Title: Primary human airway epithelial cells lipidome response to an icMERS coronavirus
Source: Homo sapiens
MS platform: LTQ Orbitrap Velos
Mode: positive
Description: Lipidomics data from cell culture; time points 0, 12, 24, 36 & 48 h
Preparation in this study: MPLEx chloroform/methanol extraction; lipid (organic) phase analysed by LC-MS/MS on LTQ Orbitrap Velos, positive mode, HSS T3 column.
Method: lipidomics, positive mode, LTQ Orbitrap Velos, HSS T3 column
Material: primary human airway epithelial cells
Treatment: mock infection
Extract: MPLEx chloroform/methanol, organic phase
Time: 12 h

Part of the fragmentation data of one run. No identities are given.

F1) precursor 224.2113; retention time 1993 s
m/z (Th)	int
152.1131	100
124.0577	84
138.0238	64
167.1801	32
110.0598	28
164.1024	15
207.2623	14
181.1961	13
182.1734	9
206.1529	9
141.1505	8
153.1891	8
138.9164	7
125.1060	6
127.1408	5
165.0600	5
178.1551	4
112.1430	2

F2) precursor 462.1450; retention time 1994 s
m/z (Th)	int
445.2269	100
319.1968	17
444.5400	16
377.1606	4
443.4742	4
453.4351	3
427.2414	2
445.9610	2
402.3398	2
341.2971	1
404.2429	1
418.1586	1
405.4391	1
420.7526	1
387.4119	1
390.4082	1

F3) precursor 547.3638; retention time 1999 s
m/z (Th)	int
529.4700	100
530.3836	83
487.2837	35
489.2236	20
462.1190	17
488.1079	12
538.3009	11
473.1819	10
504.2810	9
512.4913	8
462.8022	8
280.9893	8
397.4821	8
404.3427	7
459.4405	7
511.2805	6
502.8843	6
427.2133	6

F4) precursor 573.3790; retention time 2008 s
m/z (Th)	int
555.5593	100
556.4651	67
515.5019	45
513.3571	44
564.0349	43
537.4216	39
488.2999	35
554.8193	33
528.7479	25
517.3963	22
475.5363	21
557.3662	20
385.2055	19
457.3399	17
443.1999	15
499.5232	14
516.5302	14
447.5230	14

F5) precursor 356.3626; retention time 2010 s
m/z (Th)	int
338.3301	100
339.2494	39
296.2306	17
90.0159	11
298.1814	8
310.3775	8
340.2118	8
103.1376	7
311.3785	7
314.1990	6
269.0285	6
267.1138	6
320.2706	6
293.2453	6
104.0962	5
271.9512	5
271.0113	5
301.3336	5

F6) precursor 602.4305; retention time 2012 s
m/z (Th)	int
515.4155	100
585.6088	67
584.5038	42
517.4182	18
544.3911	14
559.3231	12
567.3033	12
560.4150	9
542.3369	8
566.1377	8
459.1978	8
543.2536	7
415.4342	6
516.6816	6
583.8163	6
593.2686	5
539.1690	5
292.1986	5

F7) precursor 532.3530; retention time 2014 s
m/z (Th)	int
514.2896	100
515.3156	78
476.2207	78
497.3969	54
473.2127	43
475.4288	39
474.2988	28
447.2827	21
488.1176	21
472.3410	19
496.3518	19
448.0652	15
523.9176	14
471.7288	14
391.2695	13
457.3760	13
142.0453	11
413.2890	11

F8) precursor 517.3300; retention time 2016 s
m/z (Th)	int
405.2078	100
461.2707	59
404.2053	58
460.2675	16
348.1427	12
349.1453	12
517.3336	11
403.2015	8
347.1399	4
443.2603	2
459.2658	1

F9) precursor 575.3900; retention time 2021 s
m/z (Th)	int
557.3859	100
516.4720	64
517.5704	42
515.3683	40
558.4542	40
499.4650	22
441.4019	18
491.2093	15
531.4500	15
490.2538	15
501.3180	14
539.4883	14
567.0740	14
420.4084	12
503.7613	11
512.8502	11
513.6840	10
461.5424	10

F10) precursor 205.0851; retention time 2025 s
m/z (Th)	int
149.0466	100
187.1420	34
162.9657	29
147.0812	27
163.9776	16
135.0454	14
109.1133	14
198.0677	14
188.1116	12
161.9280	9
148.0558	8
145.0019	7
104.1095	6
104.9279	5
161.2007	4
200.0409	4
95.0402	4
122.9509	4

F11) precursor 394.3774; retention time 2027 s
m/z (Th)	int
376.4127	100
377.3663	59
336.3845	38
334.1859	26
358.3583	16
359.3658	12
308.9510	12
335.1778	10
351.3112	8
252.1715	8
318.3834	8
310.2263	7
151.0532	6
279.0027	6
350.3334	6
272.2309	6
338.2242	6
320.3083	5

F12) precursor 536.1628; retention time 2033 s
m/z (Th)	int
299.0607	100
281.0502	55
149.0444	47
415.0349	44
344.9753	21
167.0549	19
359.0272	15
223.0627	10
221.0836	8
341.0164	7
239.0942	6
225.0419	4
503.1067	3
355.0682	3
326.9639	3
297.0815	2
417.8550	2
140.1426	1

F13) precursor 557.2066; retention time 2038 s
m/z (Th)	int
539.5059	100
540.4083	75
538.7485	32
497.3087	28
472.2534	16
549.1378	16
521.2791	12
483.2809	12
494.4005	12
498.4538	12
501.4312	11
473.3051	9
371.3649	9
513.3383	9
499.3059	9
441.3263	8
426.2901	8
522.2538	8

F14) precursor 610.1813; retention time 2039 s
m/z (Th)	int
355.0688	100
285.0086	30
221.0836	24
299.0605	21
239.0942	16
149.0444	15
281.0499	12
415.0350	10
400.9832	10
418.9938	9
167.0548	5
344.9750	5
225.0423	3
373.0785	2
489.0534	2
359.0272	1
266.9971	1

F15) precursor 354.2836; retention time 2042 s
m/z (Th)	int
103.0388	100
175.0759	65
337.2508	32
336.3459	24
326.3519	14
267.0438	2
318.3684	2
294.3646	2
298.2247	2
118.1427	2
175.8388	1
269.0786	1
192.1671	1
119.1304	1
163.1589	1
310.3646	1

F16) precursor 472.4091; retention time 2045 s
m/z (Th)	int
455.3892	100
417.3148	76
456.4133	39
347.2970	35
413.1161	23
389.0113	23
346.2115	19
415.4415	15
388.0233	10
445.3568	10
438.1821	10
357.0328	9
343.2248	9
429.1415	8
399.2820	8
431.1451	8
353.3261	8
414.0468	7

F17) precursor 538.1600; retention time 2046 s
m/z (Th)	int
301.0580	100
299.0607	90
149.0445	83
417.0333	76
283.0475	53
281.0502	52
419.8507	38
478.8644	36
300.0615	35
167.0549	31
346.9724	27
361.0247	24
151.0412	23
282.0499	21
322.9138	15
150.0435	13
221.0842	11
223.0650	11

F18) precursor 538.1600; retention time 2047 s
m/z (Th)	int
521.1202	100
505.1664	35
283.0186	10
281.0211	9
519.8007	5
282.0086	4
478.2623	3
479.1565	2
522.1882	2
504.1580	2
453.2388	1
299.1442	1

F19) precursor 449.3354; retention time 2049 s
m/z (Th)	int
431.3587	100
433.2069	18
389.2787	18
413.4096	14
432.4039	10
393.4588	10
405.2935	9
403.4372	8
391.4733	8
361.2605	6
247.2531	5
363.9079	5
375.3936	5
191.1579	5
151.1748	5
421.4556	5
365.1333	5
390.3547	5

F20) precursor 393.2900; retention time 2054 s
m/z (Th)	int
281.1317	100
148.9906	77
149.9871	76
280.1511	67
375.3063	61
150.9527	48
113.0379	36
335.3102	36
114.0728	28
263.1171	22
71.0809	21
168.0180	20
279.2179	19
262.2312	18
376.3178	17
166.9806	14
357.3502	13
168.9662	10

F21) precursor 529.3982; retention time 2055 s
m/z (Th)	int
511.4496	100
473.3434	50
512.4015	35
520.7465	28
469.3435	19
445.1425	15
399.2058	11
443.8619	11
485.3855	10
470.1013	9
409.4036	8
325.2956	8
387.4626	8
453.3601	7
481.3460	7
383.3250	7
389.4041	7
413.1300	7

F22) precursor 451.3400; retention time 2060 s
m/z (Th)	int
433.3783	100
391.3662	23
392.4055	17
434.4586	17
140.1084	8
395.3924	7
393.4156	7
409.3928	7
319.3658	6
378.2821	6
377.2918	6
169.2042	6
435.5112	5
405.4409	5
410.3310	5
367.0275	5
406.9741	4
323.2758	4

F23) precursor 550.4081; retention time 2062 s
m/z (Th)	int
136.0613	100
221.0829	82
268.1052	76
128.9537	70
311.2937	66
239.0942	60
225.0425	57
106.9043	42
258.8832	41
316.3289	41
136.9872	39
187.7935	39
149.0449	38
462.0685	36
356.7160	35
398.4725	35
300.9699	35
133.9260	34

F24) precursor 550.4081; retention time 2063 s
m/z (Th)	int
532.4285	100
533.3912	81
541.7410	59
490.2315	25
514.3170	16
465.2725	14
466.2068	14
491.1996	13
295.2330	12
506.0421	12
356.3793	12
507.0314	10
268.1689	10
515.3069	10
463.0658	10
383.3784	10
464.4495	9
420.2669	9

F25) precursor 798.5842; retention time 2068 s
m/z (Th)	int
780.6354	100
739.6049	85
740.7877	45
714.0813	44
738.5040	29
781.6189	27
754.3274	24
763.6411	24
657.5834	18
352.2201	18
713.3617	18
737.8176	15
538.6901	14
755.0328	14
519.4230	13
508.5080	13
184.0605	13
680.7136	12

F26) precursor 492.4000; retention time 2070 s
m/z (Th)	int
474.4979	100
475.4722	69
434.4193	43
483.7883	37
432.2603	34
407.0227	32
457.3639	26
372.2802	23
375.8712	19
408.2337	16
371.2134	14
458.5540	13
433.5005	13
462.8605	12
392.7126	12
450.5318	10
430.1591	10
431.2455	9

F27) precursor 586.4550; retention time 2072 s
m/z (Th)	int
568.5866	100
586.4522	79
569.5381	59
501.0894	50
526.3372	33
523.0372	21
528.3980	20
529.1246	19
567.9289	17
368.9673	16
577.2252	15
551.3102	13
542.6461	12
439.7422	12
433.3053	12
527.4127	12
530.5305	11
413.3417	11

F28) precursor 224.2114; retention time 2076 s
m/z (Th)	int
124.1188	100
152.1585	84
138.0816	75
167.1677	39
110.1479	38
207.2192	14
125.1053	13
206.2253	12
164.0865	11
166.1237	7
127.1562	5
150.1891	5
112.1145	4
165.1265	4
168.0458	3
139.1207	3
191.2302	2
179.1830	2

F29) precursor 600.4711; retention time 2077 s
m/z (Th)	int
583.5330	100
582.5164	43
415.3045	32
515.3392	18
565.4308	9
541.4391	9
542.3872	9
516.2403	7
557.3166	7
564.5921	7
540.5198	7
502.8009	7
279.3149	6
417.1030	5
537.3083	5
441.7284	5
401.2355	5
526.9919	5

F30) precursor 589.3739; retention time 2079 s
m/z (Th)	int
571.4240	100
530.5054	50
529.5015	44
504.2006	38
531.5071	36
572.3403	33
526.7832	29
547.3004	23
505.1234	19
515.4583	14
513.6842	12
416.3175	12
457.3094	11
459.3562	11
536.4791	9
455.4146	9
487.5829	9
559.6523	9

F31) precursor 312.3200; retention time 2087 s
m/z (Th)	int
270.2794	100
227.2143	92
267.3054	88
242.2922	71
280.3156	44
151.1466	43
178.1722	39
111.0053	38
239.2838	31
156.1110	31
185.2132	27
199.1555	25
221.1643	23
142.1582	23
255.2094	23
212.1885	22
137.1449	21
284.2878	18

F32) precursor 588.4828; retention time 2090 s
m/z (Th)	int
571.3067	100
530.5300	82
528.3630	46
570.4637	45
503.3197	29
529.2959	27
544.3141	25
553.5267	18
552.3467	18
545.1483	17
569.6843	16
531.4578	12
467.1454	12
277.2009	12
397.4368	11
486.9662	11
504.2072	11
511.5155	11

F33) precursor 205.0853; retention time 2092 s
m/z (Th)	int
149.0813	100
163.0555	64
123.1253	39
147.0716	36
187.1904	31
104.1387	28
109.1451	27
135.0566	21
177.2307	18
145.1659	17
121.0442	10
133.1371	9
163.8997	6
161.1075	6
95.1113	4
176.1852	2

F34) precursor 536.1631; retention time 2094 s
m/z (Th)	int
299.0606	100
149.0444	57
281.0501	54
344.9750	34
167.0549	24
415.0348	19
359.0269	13
221.0836	10
223.0627	8
225.0421	8
239.0942	7
341.0164	6
326.9641	4
355.0690	2
283.0301	2
399.0036	1
417.8530	1

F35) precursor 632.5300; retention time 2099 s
m/z (Th)	int
520.4346	100
519.4932	49
477.4080	13
478.5434	9
476.4717	8
518.4990	6
617.5409	5
521.3975	4
475.5329	2
364.3250	2
615.4844	2
614.5596	2
365.3001	2
503.5432	1
547.0804	1
560.6500	1

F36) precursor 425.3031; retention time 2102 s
m/z (Th)	int
369.2501	100
407.3652	27
341.2403	23
406.6787	10
408.4460	8
365.2513	7
313.2514	6
219.0204	6
285.2463	5
323.3672	5
370.2512	5
267.2238	5
389.4815	4
339.2864	4
367.2672	4
245.1519	3
397.4514	3
351.3069	3

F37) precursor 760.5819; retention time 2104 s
m/z (Th)	int
183.9984	100
743.7080	19
742.7152	14
281.0625	12
505.2499	10
429.1650	9
617.5905	7
282.0354	7
675.1263	6
431.2004	6
503.3319	5
700.3813	5
430.1249	5
496.5128	4
575.6629	3
732.5547	3
283.0414	3
547.5292	3

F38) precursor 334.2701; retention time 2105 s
m/z (Th)	int
334.2718	100
97.0646	6
164.9199	5
128.9536	4
191.2346	4
101.0592	3
236.9927	3
95.9819	3
111.8914	3

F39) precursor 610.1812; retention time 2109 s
m/z (Th)	int
355.0686	100
285.0085	29
221.0835	24
299.0605	23
239.0940	17
149.0443	16
281.0499	11
418.9932	10
415.0346	10
400.9831	10
167.0549	5
344.9753	4
225.0417	3
373.0796	2
489.0541	2
268.9774	2
359.0271	1

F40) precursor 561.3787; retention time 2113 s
m/z (Th)	int
543.3564	100
544.3986	31
501.3259	18
503.4330	11
499.0213	10
502.4333	9
525.8275	9
475.9664	8
476.9461	7
441.3494	7
517.4407	7
498.0532	7
487.3360	6
443.2150	6
320.7303	6
525.0184	5
471.1141	5
291.1898	5

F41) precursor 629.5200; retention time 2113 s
m/z (Th)	int
629.5131	100
543.4594	38
517.3948	25
431.3347	10
611.5099	4
500.4056	4
475.3986	3
599.5225	2
487.3974	2
474.3882	1
502.4203	1
461.3321	1
123.1162	1
528.4390	1
140.1438	1
556.4679	1
573.4607	1
476.4059	1

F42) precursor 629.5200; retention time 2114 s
m/z (Th)	int
517.4580	100
543.5381	65
518.4359	25
431.4011	18
611.5144	17
599.6594	14
476.5102	12
475.4609	9
487.5327	7
461.4585	5
490.4312	5
528.6359	4
612.5947	4
364.3792	3
544.8829	3
557.6260	3
489.2805	3
571.2878	3

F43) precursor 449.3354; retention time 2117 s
m/z (Th)	int
431.3908	100
389.3783	23
432.4236	13
433.1936	13
413.4351	12
391.3846	11
393.2120	8
365.1932	7
123.1347	7
387.0295	6
373.3430	5
364.3102	5
207.1573	5
406.2950	4
421.3915	4
361.4194	4
308.9956	4
329.1174	4

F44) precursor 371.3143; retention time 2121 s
m/z (Th)	int
259.1709	100
353.3600	35
241.1405	31
129.0179	29
147.0307	26
329.1613	14
335.3561	9
355.1385	6
111.0788	6
354.2858	3
352.4038	2
311.1303	2
259.9942	2
195.1856	1
177.1434	1
101.0729	1
315.3417	1

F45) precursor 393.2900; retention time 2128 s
m/z (Th)	int
375.3847	100
281.2589	53
335.3303	40
149.0102	38
150.0036	37
280.2876	31
376.3300	25
113.0919	22
263.2508	17
150.9936	16
333.2693	15
279.2138	13
351.3379	13
155.0872	12
114.0897	11
169.0617	7
365.4274	7
168.0534	7

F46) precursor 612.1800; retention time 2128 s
m/z (Th)	int
357.0663	100
285.0088	82
149.0444	75
287.0060	75
221.0837	59
355.0688	48
286.0091	47
299.0610	44
239.0945	39
356.0702	34
301.0583	33
281.0502	25
402.9817	24
420.9915	22
167.0545	21
223.0800	20
283.0471	19
346.9743	17

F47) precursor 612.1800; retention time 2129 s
m/z (Th)	int
357.1047	100
355.1340	54
356.1045	39
595.5142	11
579.2713	8
594.6140	8
527.2750	7
373.1875	6
221.1677	5
281.1553	5
357.9527	4
597.6163	4
371.2156	4
556.5773	3
593.4162	3
223.1626	3
282.0529	3
491.2305	3

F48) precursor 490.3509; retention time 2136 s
m/z (Th)	int
473.3186	100
472.3610	18
455.3669	14
329.1509	13
151.1046	5
378.3483	5
391.4008	5
405.1016	4
430.3409	4
371.2510	4
432.4238	4
471.3729	3
474.3672	3
434.4093	3
481.3745	2
409.2360	2
431.3673	2
416.0711	2

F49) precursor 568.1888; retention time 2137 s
m/z (Th)	int
519.1210	100
371.1700	40
550.7699	25
551.5194	20
508.3477	16
549.9084	13
532.5788	12
510.4546	11
483.3485	10
484.1720	5
511.4039	5
504.7861	5
533.7370	4
507.3290	4
453.1292	4
372.9224	4
509.2682	3
524.1296	3

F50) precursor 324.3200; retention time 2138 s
m/z (Th)	int
307.3266	100
289.2743	37
282.3522	10
306.3406	6
240.2572	5
226.2458	4
212.2696	3
184.0514	3
163.1459	3
149.1432	3
223.2239	2
170.2118	2
177.1840	2
95.0775	2
114.1420	2
191.1634	2
237.2588	2
125.1044	2

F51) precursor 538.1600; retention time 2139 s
m/z (Th)	int
301.0578	100
417.0329	99
299.0605	94
149.0444	63
283.0473	57
478.8642	53
281.0500	52
300.0609	39
419.8511	26
167.0549	26
282.0504	23
361.0238	22
505.1042	21
346.9729	19
151.0411	18
416.0359	17
322.9141	14
223.0636	13

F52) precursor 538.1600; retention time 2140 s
m/z (Th)	int
521.1181	100
505.1947	38
283.0523	11
281.1899	8
521.8966	6
282.0608	6
519.4556	3
504.0316	2
478.0231	2
478.9534	1
494.1891	1
480.3823	1

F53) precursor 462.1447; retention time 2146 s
m/z (Th)	int
445.1826	100
443.4754	8
445.8170	5
377.1149	4
404.2347	3
453.9886	3
427.3580	3
341.1066	2
420.8564	2
403.3261	2
349.1700	1
363.2853	1
402.2442	1

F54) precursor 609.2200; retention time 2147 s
m/z (Th)	int
591.4778	100
355.0367	68
592.5684	64
549.3054	59
524.1754	43
590.7433	42
551.2252	21
535.3864	16
567.4223	16
184.0766	15
564.9756	14
550.2381	14
479.2921	13
533.3521	13
573.7899	12
267.1255	12
349.3767	12
507.5504	11

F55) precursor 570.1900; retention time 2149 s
m/z (Th)	int
553.4880	100
521.1755	86
371.2962	55
552.3546	54
485.2173	32
373.0912	29
513.3605	24
507.3999	15
512.3164	14
372.2045	11
535.2292	11
509.3632	11
511.3286	11
469.3846	10
520.2729	10
510.3139	10
551.3367	9
514.3878	8

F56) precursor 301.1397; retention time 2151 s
m/z (Th)	int
283.2924	100
245.3061	53
241.2363	29
216.1704	28
149.1762	24
259.2169	20
177.1480	19
199.0378	18
207.2393	17
171.1580	16
235.1672	14
258.2868	14
188.1416	14
151.1653	14
218.2681	13
269.1571	11
193.1584	11
113.0870	10

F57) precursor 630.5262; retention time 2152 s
m/z (Th)	int
519.4869	100
518.5088	31
476.5186	13
477.5083	11
613.4199	8
571.3552	4
616.5858	4
545.6745	4
364.3528	3
520.3047	3
475.5385	3
614.6360	3
595.3378	2
546.6282	2
547.2473	2
432.5221	1
575.4656	1
588.1306	1

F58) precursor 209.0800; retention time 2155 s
m/z (Th)	int
190.9776	100
149.0095	83
166.9578	43
152.1582	17
151.1451	10
192.0984	8
165.1664	7
153.0351	4
123.1317	3
181.1333	3
120.9395	2
135.1277	2
167.8750	2
124.9675	2
113.1551	2
85.0274	1

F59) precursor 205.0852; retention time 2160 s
m/z (Th)	int
149.1077	100
188.1826	41
163.1358	36
146.9780	22
104.1316	20
163.9550	18
177.0315	10
161.0514	10
146.1100	9
143.1724	8
148.0983	8
145.0334	8
105.1346	8
185.2250	8
120.9959	8
59.0889	4
195.0129	4
193.9595	2

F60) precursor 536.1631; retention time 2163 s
m/z (Th)	int
299.0607	100
149.0444	61
281.0502	57
344.9753	36
167.0549	23
415.0352	18
359.0273	14
221.0837	10
223.0629	8
225.0423	8
239.0943	7
341.0168	6
326.9652	4
355.0685	3
283.0299	2
417.8557	2
285.0086	1
